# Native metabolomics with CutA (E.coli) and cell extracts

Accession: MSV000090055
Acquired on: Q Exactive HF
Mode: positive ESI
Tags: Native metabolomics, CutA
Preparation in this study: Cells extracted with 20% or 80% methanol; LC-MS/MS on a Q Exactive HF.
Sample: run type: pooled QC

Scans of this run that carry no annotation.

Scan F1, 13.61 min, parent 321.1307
>25%: 112.896, 321.131 | 5-25%: 114.893 | <5%: 303.321

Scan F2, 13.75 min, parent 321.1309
>25%: 112.896, 321.131 | 5-25%: 114.893 | <5%: 61.076, 289.793

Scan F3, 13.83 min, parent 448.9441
>25%: 112.896 | 5-25%: 291.051 | <5%: 122.925, 134.001, 303.328, 379.986

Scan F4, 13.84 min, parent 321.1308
>25%: 112.896, 321.131 | 5-25%: 114.893, 220.970 | <5%: 81.985, 251.831

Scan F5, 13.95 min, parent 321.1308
>25%: 112.896, 321.131 | 5-25%: 114.893 | <5%: 93.940, 271.937, 303.328

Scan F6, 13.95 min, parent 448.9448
>25%: 112.896, 291.050 | 5-25%: 218.896, 218.923 | <5%: 89.950, 122.925, 198.877, 238.029, 277.119, 303.311

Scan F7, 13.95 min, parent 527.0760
>25%: 291.051, 527.075 | 5-25%: 79.918, 112.896, 114.893, 272.782, 275.077, 291.018, 316.186

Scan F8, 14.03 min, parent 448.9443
>25%: 112.896 | 5-25%: 291.050 | <5%: 235.104, 427.289

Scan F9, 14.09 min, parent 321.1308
>25%: 112.896, 321.131 | 5-25%: 114.893 | <5%: 130.898, 229.021, 229.254, 314.948

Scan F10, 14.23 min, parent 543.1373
>25%: 291.051 | 5-25%: 112.896, 218.812, 392.967 | <5%: 58.923, 81.075, 114.893, 303.317, 410.875, 513.708

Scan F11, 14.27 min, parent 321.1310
>25%: 112.896, 321.131 | 5-25%: 114.893 | <5%: 67.054, 125.076, 125.089, 137.858, 229.261, 267.863

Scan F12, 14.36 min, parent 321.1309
>25%: 112.896, 321.131 | 5-25%: 114.893 | <5%: 68.955

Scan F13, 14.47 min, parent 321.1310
>25%: 112.896, 321.131 | 5-25%: 114.893 | <5%: 85.998, 229.254, 239.149

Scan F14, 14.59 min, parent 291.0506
>25%: 291.051 | 5-25%: 112.896, 122.925 | <5%: 50.074

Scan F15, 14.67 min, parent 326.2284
>25%: 160.097 | 5-25%: 205.155, 326.228 | <5%: 56.050, 58.066, 86.061, 104.071, 116.071, 142.086, 281.171

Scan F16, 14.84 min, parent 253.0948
>25%: 228.091, 253.094 | 5-25%: 132.102, 161.029, 210.080, 246.101 | <5%: 101.960, 120.032

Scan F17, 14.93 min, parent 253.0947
>25%: 228.091, 253.095 | 5-25%: 161.030, 246.100 | <5%: 92.106, 117.959, 227.002, 241.870

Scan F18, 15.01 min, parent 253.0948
>25%: 161.030, 228.091, 253.095 | 5-25%: 179.043, 197.116, 246.101

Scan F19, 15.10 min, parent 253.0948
>25%: 228.091, 253.094 | 5-25%: 141.055, 161.030, 197.117, 246.101

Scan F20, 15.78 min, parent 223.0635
>25%: 131.002, 149.012, 167.023 | 5-25%: 56.965, 91.058, 100.991, 209.011, 223.064 | <5%: 112.991, 207.033

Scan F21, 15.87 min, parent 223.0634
>25%: 131.002, 149.012, 167.023 | 5-25%: 56.965, 91.058, 209.012, 223.064 | <5%: 73.047, 100.991, 207.033

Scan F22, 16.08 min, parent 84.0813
>25%: 56.050, 84.081 | 5-25%: 53.003, 55.055, 67.030

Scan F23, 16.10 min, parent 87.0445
>25%: 69.070, 87.045 | 5-25%: 53.003, 55.055, 59.050, 70.066 | <5%: 57.070, 67.055, 69.034, 72.045

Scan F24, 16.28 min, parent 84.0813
>25%: 53.003, 56.050, 84.081 | 5-25%: 55.055, 57.990, 59.978

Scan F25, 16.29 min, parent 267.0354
>25%: 73.047, 91.058, 149.012, 229.001 | 5-25%: 131.002, 252.983, 265.019

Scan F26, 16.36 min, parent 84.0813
>25%: 53.003, 56.050, 84.081 | 5-25%: 56.058

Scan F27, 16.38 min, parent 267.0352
>25%: 73.047, 91.058, 149.012, 221.189, 221.214, 229.001 | 5-25%: 92.917, 252.982, 265.020

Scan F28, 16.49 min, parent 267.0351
>25%: 73.047, 91.058, 229.001 | 5-25%: 114.894, 149.012, 207.016, 227.020

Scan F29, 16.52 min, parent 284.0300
>25%: 72.059, 91.058, 92.058, 227.039, 269.974, 270.002

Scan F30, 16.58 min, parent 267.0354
>25%: 73.047, 91.058 | 5-25%: 69.884, 149.012, 212.972, 221.860, 227.023, 229.002, 249.155, 252.986

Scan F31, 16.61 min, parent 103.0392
>25%: 57.034, 72.045, 73.047, 84.015, 91.058 | 5-25%: 56.965, 67.003, 75.010, 85.970, 93.037

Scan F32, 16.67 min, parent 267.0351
>25%: 73.048, 91.058, 229.002 | 5-25%: 56.952, 95.094, 203.792, 247.009, 265.019, 267.031

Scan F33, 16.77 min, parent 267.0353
>25%: 73.048, 91.058, 229.001 | 5-25%: 149.011, 252.982, 265.019, 267.032

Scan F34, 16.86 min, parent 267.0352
>25%: 73.047, 91.058, 229.002 | 5-25%: 82.100, 227.021, 252.983, 265.021

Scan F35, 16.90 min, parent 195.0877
>25%: 138.066, 195.088 | 5-25%: 110.072 | <5%: 59.357, 60.629, 105.657, 111.547

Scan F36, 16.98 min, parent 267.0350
>25%: 73.047, 91.058, 229.001 | 5-25%: 105.019, 161.178, 227.020, 247.013, 252.983, 265.019, 267.034

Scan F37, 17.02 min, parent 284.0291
>25%: 51.937, 77.956, 93.055, 111.076, 224.741, 268.976, 269.974, 269.999

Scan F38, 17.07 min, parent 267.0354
>25%: 73.047, 91.058, 222.265, 229.001, 252.982 | 5-25%: 86.867, 265.018

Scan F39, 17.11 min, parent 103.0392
>25%: 57.034, 72.045, 73.047, 91.058 | 5-25%: 61.011, 93.037, 103.040 | <5%: 53.967

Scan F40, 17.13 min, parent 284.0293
>25%: 73.047, 91.058, 92.057, 269.978, 270.000

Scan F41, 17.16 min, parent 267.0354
>25%: 73.047, 91.058, 229.001, 252.983 | 5-25%: 121.010, 227.022, 229.206, 256.835, 265.018, 267.032

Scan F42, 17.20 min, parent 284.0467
>25%: 91.058, 142.000, 269.976, 270.000

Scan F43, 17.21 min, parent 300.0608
>25%: 286.026 | 5-25%: 91.058, 103.003, 125.063, 258.983, 269.997, 284.052

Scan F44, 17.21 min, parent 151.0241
>25%: 56.980, 81.070, 90.055, 91.058, 93.054, 95.086, 107.086, 109.065, 123.080, 151.024

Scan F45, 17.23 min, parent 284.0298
>25%: 91.058, 269.976, 270.000 | 5-25%: 73.047, 140.074, 166.158, 185.214, 228.045

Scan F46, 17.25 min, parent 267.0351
>25%: 73.047, 91.058, 229.002 | 5-25%: 227.022, 247.013, 252.983, 265.021, 267.031

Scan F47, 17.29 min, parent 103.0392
>25%: 57.034, 72.045, 73.047, 91.058 | 5-25%: 79.021, 93.037, 103.039

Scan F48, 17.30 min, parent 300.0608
>25%: 269.997, 286.029 | 5-25%: 93.055, 95.897, 97.013, 262.007, 284.050

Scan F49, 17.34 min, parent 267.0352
>25%: 73.047, 91.058, 229.001 | 5-25%: 221.840, 221.863, 227.023, 231.000, 252.982, 265.020, 267.035

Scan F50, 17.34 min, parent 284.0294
>25%: 73.047, 91.057, 93.054, 155.914, 269.974, 269.998 | 5-25%: 92.057, 268.018

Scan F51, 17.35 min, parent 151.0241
>25%: 67.055, 69.034, 73.047, 81.070, 90.055, 95.050, 95.086, 109.065, 111.089, 151.024

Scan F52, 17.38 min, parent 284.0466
>25%: 73.047, 91.058, 222.926, 267.999, 269.975, 269.997, 284.048 | 5-25%: 95.973

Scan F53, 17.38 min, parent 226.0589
>25%: 107.049

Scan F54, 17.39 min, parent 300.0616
>25%: 269.997, 286.027 | 5-25%: 51.960, 91.058, 284.051

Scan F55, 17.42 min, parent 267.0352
>25%: 73.047, 91.058, 229.000 | 5-25%: 72.933, 93.037, 227.022, 252.982, 265.020, 267.034

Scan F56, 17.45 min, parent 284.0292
>25%: 91.058, 269.974, 269.997 | 5-25%: 61.979, 73.047, 82.061, 93.054, 160.020

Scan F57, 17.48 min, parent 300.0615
>25%: 269.998, 284.051, 286.028 | 5-25%: 58.989, 69.085, 93.054, 112.154, 194.187, 229.204

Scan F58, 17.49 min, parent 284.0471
>25%: 73.047, 91.058, 269.974, 269.998, 284.049 | 5-25%: 56.975, 92.057, 229.218

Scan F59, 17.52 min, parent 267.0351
>25%: 73.047, 91.058, 229.002 | 5-25%: 53.950, 142.962, 227.021, 247.013, 252.983, 265.020, 267.035

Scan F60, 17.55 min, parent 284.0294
>25%: 73.047, 91.058, 93.055, 269.976, 269.999
